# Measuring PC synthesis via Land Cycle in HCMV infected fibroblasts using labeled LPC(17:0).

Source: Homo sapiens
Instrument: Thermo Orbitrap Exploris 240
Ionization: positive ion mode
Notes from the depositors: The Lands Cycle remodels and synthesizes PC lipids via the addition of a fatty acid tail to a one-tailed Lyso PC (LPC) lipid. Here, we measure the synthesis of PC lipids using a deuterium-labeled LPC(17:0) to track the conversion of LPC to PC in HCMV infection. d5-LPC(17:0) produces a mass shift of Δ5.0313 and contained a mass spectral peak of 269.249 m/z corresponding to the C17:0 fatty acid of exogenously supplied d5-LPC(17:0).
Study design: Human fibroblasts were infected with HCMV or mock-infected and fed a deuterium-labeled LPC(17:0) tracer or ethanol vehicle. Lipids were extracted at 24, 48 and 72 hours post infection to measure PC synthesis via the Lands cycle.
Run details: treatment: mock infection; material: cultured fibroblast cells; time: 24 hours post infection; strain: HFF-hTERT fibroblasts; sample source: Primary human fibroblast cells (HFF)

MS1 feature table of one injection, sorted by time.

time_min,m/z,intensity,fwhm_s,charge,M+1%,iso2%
5.27,703.539,1.4e5,10,1,47,-
5.27,534.355,9.8e4,7,1,39,-
5.28,726.492,1.1e5,8,1,43,-
5.30,556.338,6.5e4,7,-,-,-
5.31,343.169,2.4e5,11,1,29,-
5.31,303.289,1.6e5,7,-,-,-
5.32,374.290,9.2e4,6,-,-,-
5.33,379.282,4.7e5,6,1,27,-
5.33,357.300,3.0e5,7,1,28,-
5.33,339.289,2.0e5,7,1,25,-
5.33,703.508,9.8e4,3,1,29,-
5.34,718.463,2.4e5,7,1,43,-
5.34,440.410,1.9e5,8,1,27,-
5.34,415.144,1.3e5,6,1,32,-
5.34,457.330,6.4e4,7,-,-,-
5.35,391.342,9.4e5,6,1,25,4
5.35,678.471,6.5e5,16,1,42,-
5.35,265.253,2.6e5,15,1,18,-
5.35,439.320,2.0e5,7,1,26,-
5.35,492.462,1.9e5,6,1,32,-
5.35,714.470,1.8e5,8,1,43,-
5.35,707.533,1.5e5,7,1,43,-
5.35,681.496,9.1e4,5,2,94,-
5.35,590.382,9.0e4,4,1,39,-
5.36,408.368,2.6e5,6,1,27,-
5.36,728.486,8.7e4,10,1,55,-
5.37,668.450,1.2e5,7,-,-,-
5.37,538.387,8.7e4,13,1,32,-
5.38,311.179,2.5e5,13,1,23,-
5.38,297.279,2.0e5,6,1,19,-
5.39,466.329,2.4e5,8,-,-,-
5.39,659.482,1.2e5,6,2,68,-
5.39,488.312,8.4e4,8,1,44,-
5.39,562.350,7.6e4,5,-,-,-
5.40,356.327,6.3e4,6,-,-,-
5.41,383.313,1.7e5,6,1,29,-
5.41,637.468,1.6e5,5,2,62,-
5.42,690.471,8.4e5,13,1,42,-
5.42,487.447,2.8e5,4,1,32,-
5.42,616.397,2.0e5,5,1,44,-
5.42,744.479,1.9e5,8,1,42,-
5.42,560.371,8.8e4,6,1,39,-
5.42,346.274,7.6e4,6,1,28,-
5.42,732.480,6.9e4,13,1,45,-
5.42,622.516,6.6e4,17,1,55,-
5.43,453.336,5.8e5,6,1,33,5
5.43,369.347,1.8e5,7,1,34,-
5.43,615.455,1.7e5,4,2,55,-
5.43,600.499,1.5e5,6,1,60,-
5.43,269.248,9.2e4,7,-,-,-
5.43,702.432,8.3e4,6,1,49,-
5.44,510.392,1.5e5,9,1,34,-
5.44,417.357,1.2e5,6,1,28,-
5.44,521.360,9.9e4,5,-,-,-
5.45,439.339,3.5e5,6,1,31,22
5.45,593.442,1.7e5,4,2,61,-
5.45,740.486,1.5e5,9,1,52,-
5.45,520.358,1.1e5,6,-,-,-
5.45,397.274,1.0e5,6,1,33,-
5.45,434.384,8.9e4,4,-,-,-
5.46,419.237,4.2e5,6,1,40,6
5.46,361.331,2.3e5,6,1,23,-
5.46,711.500,8.6e4,18,-,-,-
5.46,383.331,6.6e4,6,-,-,-
5.47,372.347,2.8e5,9,1,27,-
5.47,311.294,1.8e5,7,1,22,-
5.47,716.486,1.7e5,17,1,47,-
5.47,328.321,8.4e4,6,-,-,-
5.48,571.429,1.5e5,4,2,72,-
5.48,298.310,6.9e4,7,-,-,-
5.48,420.345,6.5e4,20,-,-,-
5.49,508.376,1.5e5,13,-,-,-
5.49,549.416,1.2e5,4,2,60,-
5.51,398.363,2.3e5,25,1,31,-
5.51,710.497,1.9e5,16,-,-,-
5.51,296.295,1.4e5,5,1,29,-
5.51,465.442,6.4e4,5,-,-,-
5.52,283.263,1.9e5,6,-,-,-
5.53,237.079,1.1e5,6,-,-,-
5.53,664.511,6.4e4,3,2,47,-
5.54,487.447,3.9e5,4,1,27,-
5.54,434.170,2.5e5,5,1,32,24
5.54,527.403,1.1e5,5,2,55,-
5.54,536.371,1.1e5,11,-,-,-
5.54,360.328,7.5e4,6,-,-,-
5.54,473.431,7.4e4,5,-,-,-
5.55,317.305,7.3e5,5,1,20,-
5.55,417.336,2.5e5,7,1,31,-
5.55,748.513,1.5e5,13,1,40,-
5.55,734.497,1.5e5,7,1,51,-
5.55,397.292,1.3e5,7,-,-,-
5.55,337.271,1.2e5,6,1,26,-
5.55,602.418,8.7e4,9,-,-,-
5.55,530.421,6.9e4,9,-,-,-
5.55,558.353,6.7e4,9,-,-,-
5.55,385.117,6.7e4,4,-,-,-
5.56,736.513,2.4e5,10,-,-,-
5.56,693.614,1.0e5,11,-,-,-
5.56,327.174,9.5e4,7,-,-,-
5.56,602.382,8.5e4,6,-,-,-
5.56,365.283,8.4e4,6,-,-,-
5.56,315.232,8.3e4,5,-,-,-
5.56,505.390,7.0e4,8,-,-,-
5.56,476.431,6.6e4,4,-,-,-
5.57,622.575,6.8e4,3,-,-,-
5.58,363.252,1.5e5,6,-,-,-
5.58,442.389,1.1e5,4,-,-,-
5.58,399.326,7.4e4,12,-,-,-
5.59,589.564,1.8e5,5,1,33,-
5.59,590.381,1.5e5,4,1,45,-
5.59,696.518,1.2e5,6,-,-,-
5.59,341.269,1.0e5,4,-,-,-
5.59,737.516,9.6e4,9,-,-,-
5.59,682.502,9.5e4,6,1,49,-
5.59,649.455,8.2e4,7,-,-,-
5.59,754.501,7.0e4,7,-,-,-
5.59,314.251,6.9e4,4,-,-,-
5.59,368.247,6.7e4,6,-,-,-
5.60,746.495,3.0e5,7,1,34,-
5.60,552.402,2.7e5,7,1,34,-
5.60,431.169,2.1e5,6,-,-,-
5.60,385.415,1.7e5,7,-,-,-
5.60,342.337,1.4e5,4,-,-,-
5.60,539.551,1.2e5,5,-,-,-
5.60,226.253,1.1e5,13,-,-,-
5.60,735.564,8.9e4,9,1,38,-
5.60,703.539,6.7e4,8,-,-,-
5.60,758.495,6.5e4,11,1,65,-
5.61,363.182,2.0e5,6,-,-,-
5.61,295.195,1.6e5,6,-,-,-
5.61,733.521,7.9e4,9,-,-,-
5.62,664.455,3.9e5,7,1,46,-
5.62,551.434,2.0e5,4,1,36,-
5.62,313.205,1.5e5,6,1,30,-
5.62,301.211,1.3e5,6,-,-,-
5.62,483.347,9.6e4,23,-,-,-
5.62,586.452,6.9e4,31,-,-,-
5.62,363.287,6.3e4,6,-,-,-
5.62,573.417,6.3e4,4,-,-,-
5.63,355.252,2.8e5,6,1,19,-
5.63,213.185,1.7e5,4,-,-,-
5.63,641.404,1.7e5,6,1,40,-
5.63,611.492,9.9e4,4,-,-,-
5.63,444.441,9.5e4,4,-,-,-
5.63,460.306,6.6e4,15,-,-,-
5.63,489.415,6.3e4,24,-,-,-
5.64,343.321,9.9e5,5,1,22,-
5.64,402.338,4.6e5,5,1,29,-
5.64,386.344,2.2e5,4,1,30,-
5.64,360.347,1.9e5,4,1,32,-
5.64,385.312,1.6e5,4,-,-,-
5.64,368.425,1.4e5,6,1,35,-
5.64,406.298,1.3e5,5,-,-,-
5.64,730.463,1.0e5,5,-,-,-
5.64,762.529,9.6e4,30,1,46,-
5.64,502.446,7.5e4,5,-,-,-
5.64,793.578,6.9e4,8,-,-,-
5.65,407.294,5.4e5,4,1,22,-
5.65,376.342,3.2e5,5,1,20,-
5.65,767.636,2.4e5,4,1,44,-
5.65,460.436,1.9e5,5,-,-,-
5.65,285.279,1.8e5,4,-,-,-
5.65,735.536,1.7e5,6,-,-,-
5.65,267.268,1.7e5,5,1,29,-
5.65,742.502,1.6e5,10,1,56,-
5.65,768.517,9.7e4,30,-,-,-
5.65,774.528,9.6e4,10,-,-,-
5.65,443.268,8.7e4,4,-,-,-
5.65,730.501,8.0e4,11,1,51,-
5.65,644.428,7.5e4,6,-,-,-
5.65,860.667,7.2e4,4,-,-,-
5.65,385.347,6.9e4,4,-,-,-
5.65,449.341,6.4e4,3,-,-,-
5.66,578.418,3.5e5,8,1,36,-
5.66,772.511,2.1e5,6,1,51,-
5.66,486.432,1.9e5,5,-,-,-
5.66,429.275,1.8e5,4,1,37,-
5.66,451.300,1.3e5,4,-,-,-
5.66,688.499,1.2e5,4,-,-,-
5.66,367.336,1.2e5,7,1,37,-
5.66,739.606,1.1e5,4,-,-,-
5.66,425.304,1.0e5,4,-,-,-
5.66,397.272,9.0e4,5,-,-,-
5.66,499.156,8.8e4,8,-,-,-
5.66,450.304,7.7e4,5,-,-,-
5.66,856.570,7.2e4,21,-,-,-
5.67,616.397,3.5e5,5,1,39,-
5.67,296.295,1.8e5,5,-,-,-
5.67,771.575,1.1e5,4,1,46,-
5.67,444.385,7.3e4,4,-,-,-
5.67,568.363,7.1e4,15,-,-,-
5.68,310.310,8.0e5,5,1,20,-
5.68,744.517,2.0e5,25,-,-,-
5.68,706.502,1.8e5,21,1,41,-
5.68,383.331,1.2e5,9,-,-,-
5.68,760.513,1.0e5,6,1,41,-
5.69,419.352,1.3e5,5,-,-,-
5.69,441.373,1.1e5,4,-,-,-
5.69,441.334,1.1e5,5,1,37,-
5.69,675.471,8.5e4,7,-,-,-
5.69,780.518,8.0e4,13,-,-,-
5.69,618.413,8.0e4,4,1,52,-
5.69,436.378,7.1e4,4,-,-,-
5.71,677.583,1.2e5,6,1,45,-
5.71,702.214,9.4e4,10,1,58,-
5.71,298.310,9.4e4,9,-,-,-
5.71,738.528,6.6e4,14,-,-,-
5.74,825.678,2.9e5,6,1,49,18
5.74,495.383,2.2e5,8,1,34,-
5.74,723.537,1.8e5,11,-,-,-
5.74,1125.689,1.7e5,4,1,68,18
5.74,321.210,1.0e5,4,-,-,-
5.74,453.336,9.3e4,6,1,34,-
5.74,794.590,8.6e4,12,1,69,-
5.74,1147.671,8.1e4,4,-,-,-
5.74,457.185,6.3e4,5,-,-,-
5.75,749.581,1.9e5,6,1,37,-
5.75,327.227,1.1e5,4,-,-,-
5.75,385.295,7.8e4,4,-,-,-
5.75,486.416,6.8e4,4,-,-,-
5.75,389.198,6.5e4,4,-,-,-
5.76,402.322,4.1e5,4,1,31,-
5.76,604.434,1.1e5,6,1,33,-
5.76,745.521,9.5e4,18,-,-,-
5.76,407.277,6.5e4,4,-,-,-
5.77,736.549,2.2e5,13,-,-,-
5.77,353.303,1.1e5,8,-,-,-
5.77,331.321,1.0e5,5,-,-,-
5.77,616.463,9.7e4,9,-,-,-
5.77,719.630,6.3e4,10,-,-,-
5.78,423.323,6.8e5,5,1,32,-
5.78,441.355,3.8e5,4,1,29,-
5.78,883.719,3.3e5,6,1,46,14
5.78,732.517,1.7e5,16,-,-,-
5.78,502.462,1.4e5,4,1,35,-
5.79,494.360,1.9e5,6,1,25,-
5.79,419.373,1.3e5,4,1,21,-
5.79,764.544,1.1e5,19,-,-,-
5.79,622.444,1.1e5,8,-,-,-
5.79,776.543,1.0e5,11,1,43,-
5.80,394.347,1.2e5,8,1,42,-
5.81,240.269,4.5e5,12,-,-,-
5.81,677.460,7.2e4,5,-,-,-
5.81,516.343,6.4e4,5,-,-,-
5.82,1151.705,8.9e4,5,1,67,-
5.83,941.761,2.3e5,4,1,58,20
5.83,336.326,2.1e5,6,1,27,-
5.83,678.507,1.6e5,17,1,42,25
5.83,770.532,1.5e5,18,1,73,-
5.83,820.605,1.3e5,15,1,51,-
5.83,674.505,1.1e5,6,-,-,-
5.83,480.441,8.6e4,6,-,-,-
5.83,691.538,6.5e4,7,-,-,-
5.84,325.310,1.8e5,5,1,26,-
5.84,417.274,1.7e5,6,1,25,-
5.84,496.412,1.0e5,4,-,-,-
5.84,538.423,9.6e4,9,1,47,-
5.84,241.272,9.2e4,9,-,-,-
5.84,412.319,6.5e4,5,-,-,-
5.86,1139.705,8.4e4,4,1,87,-
5.86,1161.685,7.4e4,3,1,45,-
5.86,700.254,6.4e4,38,1,39,-
5.87,676.491,9.4e4,10,1,41,-
5.88,495.383,6.5e5,4,1,35,-
5.88,453.336,2.9e5,4,1,36,-
5.88,467.352,2.8e5,4,1,31,-
5.88,648.460,1.8e5,8,1,41,-
5.88,1372.796,1.2e5,4,1,72,-
5.88,644.429,1.0e5,4,-,-,-
5.88,999.803,8.3e4,5,1,59,-
5.88,584.942,7.1e4,3,-,-,-
5.88,631.453,6.5e4,7,-,-,-
5.89,800.579,9.4e4,3,-,-,-
5.89,1394.775,6.9e4,3,-,-,-
5.90,297.279,9.5e4,4,-,-,-
5.91,737.552,1.1e5,15,-,-,-
5.91,759.537,9.0e4,21,-,-,-
5.91,815.562,7.7e4,3,-,-,-
5.93,750.565,9.7e5,13,1,52,-
5.93,746.533,8.4e5,13,1,60,-
5.93,722.533,6.1e5,7,1,49,12
5.93,1191.697,4.8e5,4,1,82,40
5.93,429.240,4.1e5,4,1,34,-
5.93,752.543,2.7e5,6,1,38,-
5.93,788.580,2.6e5,13,-,-,-
5.93,636.460,2.5e5,6,1,48,-
5.93,778.560,2.4e5,7,1,45,-
5.93,630.449,2.1e5,6,-,-,-
5.93,618.413,1.8e5,4,-,-,-
5.93,790.559,1.5e5,18,1,59,-
5.93,750.598,1.4e5,4,1,44,-
5.93,844.605,1.3e5,4,-,-,-
5.93,1213.680,1.2e5,6,1,80,-
5.93,562.929,1.2e5,3,-,-,-
5.93,340.321,1.2e5,3,-,-,-
5.93,538.386,1.0e5,7,-,-,-
5.93,543.224,1.0e5,4,-,-,-
5.93,802.559,1.0e5,7,-,-,-
5.93,468.441,9.4e4,4,-,-,-
5.93,800.543,9.1e4,12,-,-,-
5.93,704.521,8.7e4,10,-,-,-
5.93,323.294,7.6e4,3,-,-,-
5.93,475.236,7.6e4,6,-,-,-
5.93,718.531,6.4e4,7,-,-,-
5.94,435.322,1.0e6,4,1,30,-
5.94,720.518,6.5e5,13,1,51,-
5.94,261.148,4.5e5,4,1,22,-
5.94,490.389,4.2e5,4,1,35,-
5.94,430.389,3.6e5,4,-,-,-
5.94,783.574,3.6e5,4,1,46,-
5.94,788.544,1.3e5,9,1,41,-
5.94,422.327,1.2e5,5,-,-,-
5.94,833.568,9.8e4,3,-,-,-
5.94,436.342,9.5e4,4,-,-,-
5.94,209.081,8.7e4,4,-,-,-
5.94,288.922,8.5e4,22,-,-,-
5.94,481.254,8.2e4,4,-,-,-
5.94,438.334,7.8e4,5,-,-,-
5.94,424.218,6.7e4,15,-,-,-
5.95,259.190,5.4e5,4,1,15,-
5.95,458.420,4.8e5,4,-,-,-
5.95,462.201,3.1e5,4,1,37,-
5.95,388.342,2.8e5,4,1,24,-
5.95,241.180,1.7e5,3,-,-,-
5.95,444.405,1.5e5,3,-,-,-
5.95,778.617,1.5e5,6,-,-,-
5.95,708.517,8.6e4,7,-,-,-
5.95,858.585,8.2e4,15,-,-,-
5.95,467.373,7.1e4,3,-,-,-
5.95,385.117,6.3e4,3,-,-,-
5.96,762.564,6.0e5,15,1,65,22
5.96,1356.800,5.7e5,4,1,97,38
5.96,1378.782,5.6e5,4,1,68,32
5.96,401.342,4.6e5,5,1,35,-
5.96,1373.827,3.8e5,3,1,84,31
5.96,757.596,3.3e5,4,1,50,-
5.96,700.885,2.9e5,4,2,72,-
5.96,810.527,2.6e5,5,1,49,-
5.96,711.876,1.4e5,4,-,-,-
5.96,814.601,9.7e4,8,1,73,-
5.96,221.117,7.8e4,18,-,-,-
5.96,716.523,7.7e4,8,-,-,-
5.96,443.290,7.7e4,6,-,-,-
5.96,448.269,7.6e4,22,-,-,-
5.97,345.336,8.2e5,4,1,22,-
5.97,508.188,5.1e5,4,1,28,-
5.97,393.299,4.1e5,4,-,-,-
5.97,734.533,3.0e5,9,1,60,-
5.97,266.284,2.7e5,11,-,-,-
5.97,369.352,2.7e5,4,1,38,-
5.97,674.476,2.7e5,9,1,37,-
5.97,383.331,2.0e5,5,-,-,-
5.97,789.583,1.4e5,7,-,-,-
5.97,502.462,1.2e5,3,-,-,-
5.97,237.079,1.2e5,4,-,-,-
5.97,423.324,1.2e5,3,-,-,-
5.97,362.363,1.0e5,3,-,-,-
5.97,680.522,8.9e4,7,-,-,-
5.97,532.403,8.8e4,3,-,-,-
5.97,414.431,8.2e4,4,-,-,-
5.98,571.397,6.9e5,4,1,40,-
5.98,691.476,4.2e5,4,-,-,-
5.98,566.441,2.8e5,4,1,30,-
5.98,773.552,1.9e5,23,-,-,-
5.98,564.402,1.7e5,6,1,39,-
5.98,815.484,1.7e5,6,-,-,-
5.98,776.232,1.6e5,4,1,59,56
5.98,795.667,1.4e5,5,1,48,-
5.98,717.472,1.3e5,3,-,-,-
5.98,770.614,1.3e5,3,-,-,-
5.98,752.571,1.2e5,13,-,-,-
5.98,961.674,1.2e5,3,-,-,-
5.98,259.169,1.1e5,5,-,-,-
5.98,366.324,1.1e5,11,-,-,-
5.98,760.609,9.0e4,4,-,-,-
5.98,679.510,6.3e4,10,-,-,-
5.99,818.590,1.6e5,20,1,50,-
5.99,360.290,1.5e5,4,-,-,-
5.99,343.263,1.3e5,4,-,-,-
5.99,411.238,1.3e5,6,-,-,-
5.99,777.612,1.3e5,6,-,-,-
5.99,686.519,9.9e4,4,-,-,-
5.99,650.536,8.3e4,4,-,-,-
5.99,862.623,8.3e4,4,-,-,-
6.00,1197.683,6.6e5,5,1,59,32
6.00,1191.664,3.3e5,3,1,54,-
6.00,599.346,3.2e5,4,2,61,-
6.00,607.328,1.7e5,3,2,46,-
6.00,580.434,1.6e5,6,-,-,-
6.00,350.342,1.3e5,4,-,-,-
6.00,596.337,1.2e5,4,2,60,-
6.00,1223.682,1.1e5,4,1,66,-
6.00,610.337,1.1e5,4,-,-,-
6.00,1198.182,1.0e5,3,-,-,-
6.00,1259.654,8.9e4,3,1,78,-
6.00,797.551,8.0e4,22,-,-,-
6.00,1188.197,6.8e4,3,-,-,-
6.01,647.512,2.9e5,5,1,43,-
6.01,662.476,2.4e5,10,-,-,-
6.01,758.533,2.2e5,20,-,-,-
